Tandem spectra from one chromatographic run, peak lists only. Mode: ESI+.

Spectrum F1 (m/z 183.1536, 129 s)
Mz 72.0797; h 344 | Mz 90.9460; h 42 | Mz 141.9596; h 136 | Mz 156.1378; h 999 | Mz 157.1377; h 65 | Mz 159.9699; h 145

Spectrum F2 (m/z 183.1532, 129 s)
Mz 72.0809; h 475 | Mz 72.9360; h 44 | Mz 97.9682; h 60 | Mz 113.9635; h 104 | Mz 131.9722; h 68 | Mz 141.9582; h 209 | Mz 156.1393; h 999 | Mz 157.1404; h 90 |
Mz 159.9681; h 225

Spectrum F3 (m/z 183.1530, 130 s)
Mz 72.0808; h 259 | Mz 73.0829; h 56 | Mz 113.9620; h 67 | Mz 141.9575; h 293 | Mz 156.1383; h 999 | Mz 159.9713; h 148

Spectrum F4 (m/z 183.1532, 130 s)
Mz 72.0793; h 221 | Mz 113.9627; h 77 | Mz 131.9765; h 40 | Mz 141.9588; h 192 | Mz 156.1388; h 999 | Mz 159.9674; h 129 | Mz 183.1508; h 220

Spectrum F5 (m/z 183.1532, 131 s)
Mz 72.0797; h 403 | Mz 72.0933; h 91 | Mz 85.0640; h 67 | Mz 97.9674; h 83 | Mz 141.9588; h 284 | Mz 156.1384; h 999 | Mz 157.1425; h 61 | Mz 159.9691; h 197 |
Mz 183.1492; h 436

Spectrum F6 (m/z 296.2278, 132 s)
Mz 107.0483; h 319 | Mz 149.0602; h 481 | Mz 150.0652; h 45 | Mz 167.0708; h 999 | Mz 168.0738; h 97 | Mz 223.1331; h 122 | Mz 224.1384; h 51 | Mz 296.2253; h 66

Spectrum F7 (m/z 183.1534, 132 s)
Mz 72.0805; h 537 | Mz 97.9688; h 82 | Mz 113.9621; h 60 | Mz 131.9727; h 100 | Mz 141.9596; h 194 | Mz 156.1390; h 999 | Mz 157.1418; h 79 | Mz 159.9694; h 147 |
Mz 160.9672; h 41 | Mz 183.1497; h 502

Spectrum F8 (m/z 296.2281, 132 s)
Mz 107.0486; h 437 | Mz 149.0613; h 735 | Mz 150.0703; h 92 | Mz 167.0701; h 999 | Mz 168.0741; h 72 | Mz 223.1366; h 149

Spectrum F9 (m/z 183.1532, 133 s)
Mz 72.0802; h 342 | Mz 73.0863; h 64 | Mz 97.9669; h 57 | Mz 113.9631; h 110 | Mz 131.9826; h 44 | Mz 141.9598; h 231 | Mz 156.1389; h 999 | Mz 159.9716; h 235 |
Mz 183.1496; h 433

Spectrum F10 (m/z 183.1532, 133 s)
Mz 72.0798; h 334 | Mz 72.9366; h 99 | Mz 97.9663; h 70 | Mz 112.9533; h 67 | Mz 113.9622; h 88 | Mz 131.9741; h 81 | Mz 141.9589; h 260 | Mz 156.1393; h 999 |
Mz 157.1416; h 84 | Mz 159.9683; h 219

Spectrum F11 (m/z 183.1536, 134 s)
Mz 72.0801; h 340 | Mz 113.9621; h 64 | Mz 141.9594; h 212 | Mz 156.1393; h 999 | Mz 159.9696; h 118 | Mz 183.1497; h 270

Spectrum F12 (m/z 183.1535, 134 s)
Mz 72.0798; h 380 | Mz 97.9685; h 56 | Mz 112.9577; h 46 | Mz 113.9644; h 50 | Mz 131.9755; h 57 | Mz 141.9598; h 178 | Mz 156.1390; h 999 | Mz 157.1401; h 61 |
Mz 159.9705; h 164 | Mz 183.1511; h 292

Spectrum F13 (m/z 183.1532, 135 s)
Mz 72.0797; h 324 | Mz 85.0633; h 58 | Mz 97.9675; h 42 | Mz 131.9730; h 48 | Mz 141.9584; h 187 | Mz 156.1384; h 999 | Mz 157.1436; h 84 | Mz 159.9695; h 143

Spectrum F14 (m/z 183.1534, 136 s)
Mz 72.0803; h 424 | Mz 73.0802; h 42 | Mz 97.9691; h 66 | Mz 113.9633; h 132 | Mz 131.9721; h 57 | Mz 141.9579; h 207 | Mz 142.9594; h 46 | Mz 156.1379; h 999 |
Mz 157.1428; h 81 | Mz 159.9716; h 183

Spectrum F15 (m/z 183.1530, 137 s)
Mz 72.0802; h 353 | Mz 72.9401; h 54 | Mz 85.0643; h 56 | Mz 97.9666; h 54 | Mz 113.9647; h 66 | Mz 141.9581; h 170 | Mz 156.1390; h 999 | Mz 157.1436; h 53 |
Mz 159.9731; h 262 | Mz 183.1509; h 258

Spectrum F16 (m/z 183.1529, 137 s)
Mz 72.0794; h 219 | Mz 97.9683; h 77 | Mz 113.9617; h 49 | Mz 141.9579; h 169 | Mz 156.1385; h 999 | Mz 157.1397; h 57 | Mz 159.9699; h 190 | Mz 183.1498; h 431

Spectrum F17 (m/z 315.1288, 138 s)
Mz 105.0320; h 136 | Mz 136.1125; h 60 | Mz 149.0593; h 999 | Mz 150.0616; h 66 | Mz 182.1175; h 386 | Mz 200.1272; h 112 | Mz 238.1811; h 46 | Mz 256.1909; h 114

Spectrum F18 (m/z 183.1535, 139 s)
Mz 72.0814; h 522 | Mz 72.9354; h 44 | Mz 85.0630; h 55 | Mz 89.9413; h 45 | Mz 97.9706; h 57 | Mz 106.9474; h 45 | Mz 113.9642; h 101 | Mz 141.9586; h 212 |
Mz 156.1380; h 999 | Mz 157.1438; h 59 | Mz 159.9697; h 188 | Mz 183.1501; h 464

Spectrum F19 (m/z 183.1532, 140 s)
Mz 72.0803; h 430 | Mz 72.9381; h 98 | Mz 97.9683; h 44 | Mz 113.9619; h 131 | Mz 131.9803; h 49 | Mz 141.9589; h 331 | Mz 156.1388; h 999 | Mz 157.1403; h 89 |
Mz 159.9688; h 131 | Mz 183.1502; h 602

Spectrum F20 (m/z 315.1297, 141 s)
Mz 105.0331; h 110 | Mz 149.0606; h 999 | Mz 150.0640; h 140 | Mz 155.1055; h 60 | Mz 164.1087; h 59 | Mz 182.1193; h 220 | Mz 200.1261; h 122 | Mz 238.1788; h 53 |
Mz 256.1915; h 48

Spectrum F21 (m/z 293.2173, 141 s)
Mz 105.0698; h 97 | Mz 107.0858; h 76 | Mz 131.0859; h 47 | Mz 151.1140; h 65 | Mz 219.1395; h 102 | Mz 233.1325; h 88 | Mz 234.1390; h 44 | Mz 257.1917; h 174 |
Mz 258.1903; h 41 | Mz 275.2016; h 999 | Mz 276.2057; h 112

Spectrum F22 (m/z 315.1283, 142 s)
Mz 105.0331; h 220 | Mz 136.1104; h 59 | Mz 149.0592; h 999 | Mz 150.0636; h 70 | Mz 155.1056; h 94 | Mz 182.1171; h 420 | Mz 183.1274; h 62 | Mz 200.1300; h 100 |
Mz 238.1794; h 95 | Mz 256.1912; h 111 | Mz 257.1925; h 50

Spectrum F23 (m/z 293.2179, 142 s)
Mz 91.0541; h 69 | Mz 93.0700; h 89 | Mz 95.0835; h 64 | Mz 105.0685; h 115 | Mz 117.0721; h 57 | Mz 131.0864; h 91 | Mz 145.1008; h 64 | Mz 151.1129; h 66 |
Mz 161.1329; h 58 | Mz 219.1453; h 90 | Mz 233.1295; h 147 | Mz 257.1882; h 225 | Mz 275.2021; h 999 | Mz 276.2054; h 187

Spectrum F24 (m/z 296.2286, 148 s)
Mz 107.0503; h 534 | Mz 149.0583; h 473 | Mz 150.0600; h 55 | Mz 167.0723; h 999 | Mz 168.0739; h 93 | Mz 223.1343; h 136 | Mz 296.2246; h 76

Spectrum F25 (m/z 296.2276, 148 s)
Mz 107.0481; h 293 | Mz 149.0601; h 430 | Mz 167.0704; h 999 | Mz 168.0714; h 91

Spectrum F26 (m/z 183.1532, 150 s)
Mz 72.0803; h 444 | Mz 85.0621; h 107 | Mz 97.9674; h 67 | Mz 113.9648; h 164 | Mz 123.0771; h 74 | Mz 141.9588; h 329 | Mz 156.1392; h 999 | Mz 157.1397; h 190 |
Mz 159.9685; h 328 | Mz 183.1504; h 438

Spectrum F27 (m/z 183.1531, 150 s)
Mz 72.0814; h 607 | Mz 72.9373; h 87 | Mz 85.0654; h 77 | Mz 88.9313; h 71 | Mz 97.9686; h 74 | Mz 112.9558; h 46 | Mz 113.9611; h 166 | Mz 124.0465; h 59 |
Mz 141.9594; h 246 | Mz 156.1387; h 999 | Mz 157.1417; h 96 | Mz 159.9705; h 281 | Mz 183.1495; h 532

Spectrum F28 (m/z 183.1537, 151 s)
Mz 72.0800; h 123 | Mz 97.9682; h 138 | Mz 113.9625; h 107 | Mz 141.9600; h 368 | Mz 142.9616; h 63 | Mz 156.1383; h 999 | Mz 157.1430; h 109 | Mz 159.9683; h 186

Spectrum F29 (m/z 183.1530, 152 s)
Mz 72.0801; h 245 | Mz 73.0834; h 69 | Mz 97.9670; h 97 | Mz 113.9615; h 67 | Mz 141.9582; h 303 | Mz 156.1384; h 999 | Mz 157.1388; h 84 | Mz 159.9689; h 160 |
Mz 183.1503; h 247

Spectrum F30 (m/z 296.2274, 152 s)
Mz 107.0491; h 262 | Mz 149.0600; h 550 | Mz 150.0641; h 44 | Mz 167.0706; h 999 | Mz 168.0758; h 127 | Mz 223.1342; h 80

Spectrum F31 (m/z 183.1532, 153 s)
Mz 72.0804; h 520 | Mz 72.9352; h 90 | Mz 90.9500; h 66 | Mz 97.9667; h 146 | Mz 112.9529; h 63 | Mz 115.9813; h 68 | Mz 131.9737; h 96 | Mz 141.9592; h 502 |
Mz 148.9767; h 99 | Mz 156.1381; h 999 | Mz 157.1432; h 103 | Mz 159.9685; h 395 | Mz 165.0905; h 81 | Mz 183.1500; h 386

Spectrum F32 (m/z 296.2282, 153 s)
Mz 107.0490; h 372 | Mz 149.0610; h 590 | Mz 150.0660; h 60 | Mz 167.0705; h 999 | Mz 168.0732; h 140 | Mz 223.1325; h 110 | Mz 296.2249; h 76

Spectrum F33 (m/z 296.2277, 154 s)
Mz 107.0498; h 431 | Mz 149.0601; h 709 | Mz 150.0634; h 60 | Mz 167.0708; h 999 | Mz 168.0758; h 66 | Mz 223.1359; h 65

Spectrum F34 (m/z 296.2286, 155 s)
Mz 107.0489; h 371 | Mz 149.0597; h 659 | Mz 150.0614; h 64 | Mz 167.0698; h 999 | Mz 168.0729; h 63 | Mz 223.1360; h 146

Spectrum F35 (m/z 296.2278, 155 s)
Mz 107.0491; h 299 | Mz 149.0608; h 667 | Mz 167.0698; h 999 | Mz 223.1328; h 47

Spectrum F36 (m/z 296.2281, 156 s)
Mz 107.0484; h 341 | Mz 149.0595; h 612 | Mz 167.0711; h 999 | Mz 168.0720; h 85 | Mz 223.1317; h 70 | Mz 296.2246; h 92

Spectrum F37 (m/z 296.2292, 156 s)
Mz 107.0502; h 426 | Mz 121.0629; h 45 | Mz 149.0597; h 604 | Mz 150.0632; h 68 | Mz 167.0708; h 999 | Mz 168.0750; h 105 | Mz 223.1343; h 127

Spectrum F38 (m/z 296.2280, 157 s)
Mz 107.0490; h 385 | Mz 149.0599; h 625 | Mz 150.0638; h 102 | Mz 167.0703; h 999 | Mz 168.0741; h 110 | Mz 223.1349; h 126

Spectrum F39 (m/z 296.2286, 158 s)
Mz 107.0482; h 455 | Mz 149.0600; h 624 | Mz 150.0610; h 87 | Mz 167.0709; h 999 | Mz 168.0744; h 89 | Mz 223.1309; h 95

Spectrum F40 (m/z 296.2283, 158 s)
Mz 107.0487; h 321 | Mz 149.0595; h 528 | Mz 150.0615; h 40 | Mz 167.0711; h 999 | Mz 168.0707; h 86 | Mz 223.1381; h 41 | Mz 296.2239; h 86

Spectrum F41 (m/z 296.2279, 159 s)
Mz 107.0486; h 415 | Mz 121.0681; h 42 | Mz 149.0600; h 764 | Mz 150.0625; h 50 | Mz 167.0704; h 999 | Mz 167.0945; h 92 | Mz 168.0724; h 135 | Mz 223.1356; h 89

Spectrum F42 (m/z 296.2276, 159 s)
Mz 107.0487; h 481 | Mz 108.0561; h 92 | Mz 149.0599; h 817 | Mz 150.0625; h 90 | Mz 167.0705; h 999 | Mz 168.0707; h 136 | Mz 219.1811; h 42 | Mz 223.1353; h 100

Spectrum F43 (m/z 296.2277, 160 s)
Mz 107.0479; h 367 | Mz 149.0606; h 576 | Mz 167.0703; h 999 | Mz 168.0718; h 76 | Mz 185.0791; h 44 | Mz 219.1746; h 44 | Mz 223.1343; h 56 | Mz 296.2249; h 67

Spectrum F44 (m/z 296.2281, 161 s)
Mz 107.0485; h 355 | Mz 108.0511; h 46 | Mz 149.0596; h 811 | Mz 167.0705; h 999 | Mz 168.0724; h 92 | Mz 223.1339; h 107

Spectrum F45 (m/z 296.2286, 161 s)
Mz 107.0490; h 400 | Mz 149.0601; h 612 | Mz 150.0640; h 54 | Mz 167.0705; h 999 | Mz 168.0737; h 100 | Mz 219.1747; h 46 | Mz 223.1336; h 81

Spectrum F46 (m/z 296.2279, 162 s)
Mz 107.0490; h 320 | Mz 149.0603; h 599 | Mz 150.0630; h 42 | Mz 167.0704; h 999 | Mz 168.0722; h 134 | Mz 223.1321; h 98

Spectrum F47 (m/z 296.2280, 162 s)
Mz 107.0482; h 342 | Mz 149.0598; h 564 | Mz 150.0637; h 89 | Mz 167.0709; h 999 | Mz 168.0726; h 71 | Mz 223.1352; h 108

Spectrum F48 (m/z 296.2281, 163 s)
Mz 107.0492; h 410 | Mz 149.0597; h 654 | Mz 150.0641; h 87 | Mz 167.0705; h 999 | Mz 168.0744; h 111 | Mz 223.1367; h 165

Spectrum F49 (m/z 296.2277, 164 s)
Mz 107.0482; h 504 | Mz 149.0601; h 652 | Mz 150.0642; h 77 | Mz 167.0703; h 999 | Mz 168.0735; h 61 | Mz 223.1323; h 98

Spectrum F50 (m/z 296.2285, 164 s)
Mz 107.0486; h 380 | Mz 149.0603; h 646 | Mz 167.0702; h 999 | Mz 168.0719; h 112 | Mz 223.1310; h 104

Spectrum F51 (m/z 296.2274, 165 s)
Mz 107.0483; h 297 | Mz 149.0601; h 667 | Mz 167.0703; h 999 | Mz 223.1343; h 151 | Mz 296.2235; h 74

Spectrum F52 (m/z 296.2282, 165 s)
Mz 107.0481; h 215 | Mz 149.0608; h 581 | Mz 150.0634; h 100 | Mz 167.0702; h 999 | Mz 167.0998; h 42 | Mz 168.0735; h 86 | Mz 223.1301; h 45

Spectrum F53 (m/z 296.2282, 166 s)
Mz 107.0482; h 389 | Mz 108.0524; h 66 | Mz 149.0597; h 499 | Mz 167.0703; h 999 | Mz 168.0775; h 99 | Mz 223.1309; h 68

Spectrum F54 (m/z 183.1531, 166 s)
Mz 72.0816; h 495 | Mz 90.9418; h 73 | Mz 97.9693; h 147 | Mz 113.9642; h 76 | Mz 131.9751; h 138 | Mz 141.9586; h 333 | Mz 148.9799; h 74 | Mz 156.1382; h 999 |
Mz 157.1443; h 163 | Mz 159.9697; h 276

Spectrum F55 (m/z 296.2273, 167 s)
Mz 107.0490; h 571 | Mz 149.0602; h 857 | Mz 150.0644; h 74 | Mz 167.0702; h 999 | Mz 168.0733; h 130 | Mz 223.1362; h 69

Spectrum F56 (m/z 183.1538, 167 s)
Mz 72.0802; h 371 | Mz 72.9382; h 82 | Mz 73.0871; h 58 | Mz 131.9700; h 62 | Mz 141.9590; h 234 | Mz 156.1384; h 999 | Mz 159.9675; h 168 | Mz 177.9765; h 48 |
Mz 183.1503; h 396

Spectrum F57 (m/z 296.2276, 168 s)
Mz 80.9455; h 45 | Mz 107.0474; h 195 | Mz 108.0486; h 57 | Mz 149.0581; h 508 | Mz 155.1505; h 45 | Mz 167.0706; h 999 | Mz 168.0733; h 91 | Mz 246.0377; h 40 |
Mz 279.1708; h 78

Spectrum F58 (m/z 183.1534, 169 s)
Mz 72.0802; h 314 | Mz 89.9371; h 54 | Mz 90.9467; h 90 | Mz 97.9694; h 62 | Mz 113.9626; h 117 | Mz 131.9755; h 105 | Mz 141.9576; h 522 | Mz 142.9582; h 75 |
Mz 156.1391; h 999 | Mz 157.1417; h 106 | Mz 159.9674; h 222 | Mz 165.0903; h 59 | Mz 183.1505; h 677

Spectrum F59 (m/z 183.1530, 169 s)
Mz 72.0815; h 544 | Mz 72.9349; h 59 | Mz 90.9458; h 52 | Mz 97.9689; h 276 | Mz 113.9602; h 86 | Mz 114.9372; h 52 | Mz 131.9738; h 85 | Mz 141.9584; h 567 |
Mz 148.9775; h 71 | Mz 156.1376; h 999 | Mz 157.1421; h 192 | Mz 159.9674; h 448 | Mz 159.9924; h 67 | Mz 177.9765; h 67

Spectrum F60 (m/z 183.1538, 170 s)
Mz 72.0804; h 461 | Mz 85.0646; h 89 | Mz 89.9385; h 87 | Mz 97.9684; h 119 | Mz 100.9449; h 65 | Mz 113.9610; h 79 | Mz 131.9799; h 105 | Mz 141.9601; h 409 |
Mz 142.9599; h 41 | Mz 148.9759; h 67 | Mz 156.1383; h 999 | Mz 157.1418; h 154 | Mz 159.9701; h 242 | Mz 177.9810; h 64

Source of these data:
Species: Euphorbia horrida
Mass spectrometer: Maxis II q-TOF
Preparation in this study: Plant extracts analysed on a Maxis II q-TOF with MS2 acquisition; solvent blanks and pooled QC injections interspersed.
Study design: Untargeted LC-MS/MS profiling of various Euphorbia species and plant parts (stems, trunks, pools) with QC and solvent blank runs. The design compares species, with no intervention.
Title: Various plant parts
Repository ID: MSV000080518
